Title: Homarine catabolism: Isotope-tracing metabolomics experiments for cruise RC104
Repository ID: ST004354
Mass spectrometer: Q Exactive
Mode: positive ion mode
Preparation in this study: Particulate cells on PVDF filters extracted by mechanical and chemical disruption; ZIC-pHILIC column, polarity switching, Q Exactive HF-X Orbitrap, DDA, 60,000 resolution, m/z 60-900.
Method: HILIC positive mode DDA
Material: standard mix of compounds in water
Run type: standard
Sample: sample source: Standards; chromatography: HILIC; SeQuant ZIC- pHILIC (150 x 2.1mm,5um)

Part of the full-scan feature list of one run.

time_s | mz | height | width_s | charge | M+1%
807 | 128.1184 | 9.2e3 | 28 | - | -
808 | 122.9685 | 2.0e4 | 7 | - | -
808 | 426.0476 | 1.6e4 | 30 | - | -
808 | 104.1265 | 1.4e4 | 14 | - | -
808 | 300.9655 | 1.2e4 | 97 | - | -
808 | 201.2074 | 9.4e3 | 11 | - | -
808 | 81.5212 | 8.8e3 | 10 | - | -
808 | 163.9561 | 8.7e3 | 6 | - | -
808 | 503.9113 | 8.2e3 | 19 | - | -
808 | 199.1805 | 7.4e3 | 20 | - | -
808 | 140.0168 | 7.0e3 | 7 | - | -
808 | 96.0449 | 6.6e3 | 24 | - | -
810 | 198.0247 | 2.0e4 | 16 | - | -
810 | 123.1118 | 1.8e4 | 7 | - | -
810 | 290.1233 | 1.1e4 | 18 | - | -
810 | 164.1363 | 9.8e3 | 85 | - | -
810 | 178.9628 | 9.6e3 | 19 | - | -
810 | 489.0423 | 9.4e3 | 13 | - | -
810 | 542.9401 | 9.1e3 | 41 | - | -
810 | 198.1278 | 7.4e3 | 12 | - | -
810 | 117.1025 | 7.3e3 | 17 | - | -
810 | 99.1002 | 7.3e3 | 26 | - | -
810 | 134.0965 | 7.2e3 | 11 | - | -
810 | 164.1769 | 7.1e3 | 6 | - | -
810 | 229.1991 | 6.8e3 | 15 | - | -
811 | 324.1652 | 2.3e4 | 12 | - | -
811 | 104.3824 | 1.9e4 | 12 | - | -
811 | 255.0287 | 1.8e4 | 13 | - | -
811 | 197.9720 | 1.5e4 | 66 | - | -
811 | 122.0715 | 1.4e4 | 29 | - | -
811 | 295.0087 | 1.1e4 | 8 | - | -
811 | 123.3940 | 1.0e4 | 51 | - | -
811 | 234.1852 | 1.0e4 | 122 | - | -
811 | 520.3550 | 8.9e3 | 87 | - | -
811 | 279.0312 | 8.5e3 | 8 | - | -
813 | 283.0188 | 1.9e4 | 16 | - | -
813 | 239.0513 | 1.6e4 | 11 | - | -
813 | 193.0458 | 1.6e4 | 15 | - | -
813 | 345.9417 | 1.4e4 | 48 | - | -
813 | 301.0130 | 1.2e4 | 11 | - | -
813 | 225.9841 | 1.1e4 | 13 | - | -
813 | 167.0927 | 1.1e4 | 58 | - | -
813 | 324.9678 | 9.6e3 | 29 | - | -
813 | 153.0507 | 7.5e3 | 9 | - | -
813 | 153.9933 | 7.4e3 | 15 | - | -
813 | 99.9710 | 7.3e3 | 14 | - | -
813 | 409.9843 | 7.1e3 | 18 | - | -
814 | 340.0104 | 2.2e4 | 15 | - | -
814 | 261.9461 | 2.0e4 | 97 | - | -
814 | 362.9273 | 1.5e4 | 79 | - | -
814 | 270.0111 | 1.4e4 | 108 | - | -
814 | 346.0148 | 1.3e4 | 14 | - | -
814 | 236.9532 | 1.3e4 | 31 | - | -
814 | 207.0053 | 1.2e4 | 16 | - | -
814 | 245.0954 | 9.9e3 | 37 | - | -
814 | 210.0584 | 9.3e3 | 36 | - | -
814 | 301.9519 | 9.1e3 | 31 | - | -
814 | 158.1540 | 7.2e3 | 12 | - | -
814 | 104.1193 | 7.1e3 | 15 | - | -
815 | 437.9966 | 2.6e4 | 65 | 1 | 40
815 | 220.0067 | 1.7e4 | 13 | - | -
815 | 60.0815 | 1.2e4 | 30 | - | -
815 | 83.0861 | 7.1e3 | 15 | - | -
817 | 227.0182 | 2.2e4 | 111 | - | -
817 | 261.0370 | 1.4e4 | 16 | - | -
817 | 201.0013 | 1.1e4 | 116 | - | -
817 | 120.0238 | 9.8e3 | 12 | - | -
817 | 150.0267 | 8.7e3 | 14 | - | -
817 | 163.0754 | 7.8e3 | 59 | - | -
818 | 141.0050 | 1.0e4 | 97 | - | -
818 | 184.1808 | 9.1e3 | 10 | - | -
818 | 137.0560 | 8.7e3 | 26 | - | -
818 | 112.0872 | 8.6e3 | 7 | - | -
818 | 324.2168 | 8.3e3 | 17 | - | -
818 | 217.1069 | 7.7e3 | 12 | - | -
818 | 153.1134 | 6.7e3 | 11 | - | -
819 | 122.9685 | 2.4e4 | 11 | - | -
819 | 123.1120 | 1.9e4 | 14 | - | -
819 | 290.2689 | 8.7e3 | 16 | - | -
819 | 441.1109 | 8.3e3 | 16 | - | -
819 | 161.9988 | 7.1e3 | 9 | - | -
819 | 114.0664 | 7.0e3 | 18 | - | -
820 | 226.0214 | 2.2e4 | 91 | - | -
820 | 104.3826 | 2.1e4 | 13 | - | -
820 | 104.0874 | 1.6e4 | 19 | - | -
820 | 434.9294 | 1.4e4 | 88 | - | -
820 | 148.0968 | 1.1e4 | 49 | - | -
820 | 181.9943 | 9.6e3 | 10 | - | -
820 | 98.9846 | 9.1e3 | 42 | - | -
820 | 642.8875 | 8.2e3 | 12 | - | -
820 | 99.0408 | 8.0e3 | 38 | - | -
820 | 139.9879 | 7.5e3 | 13 | - | -
820 | 320.1093 | 6.6e3 | 35 | - | -
822 | 156.9827 | 2.7e4 | 58 | - | -
822 | 103.8332 | 2.1e4 | 10 | - | -
822 | 398.9675 | 1.2e4 | 50 | - | -
822 | 308.9902 | 9.6e3 | 15 | - | -
822 | 315.0038 | 7.9e3 | 28 | - | -
823 | 239.9641 | 3.0e4 | 101 | - | -
823 | 100.0397 | 1.2e4 | 95 | - | -
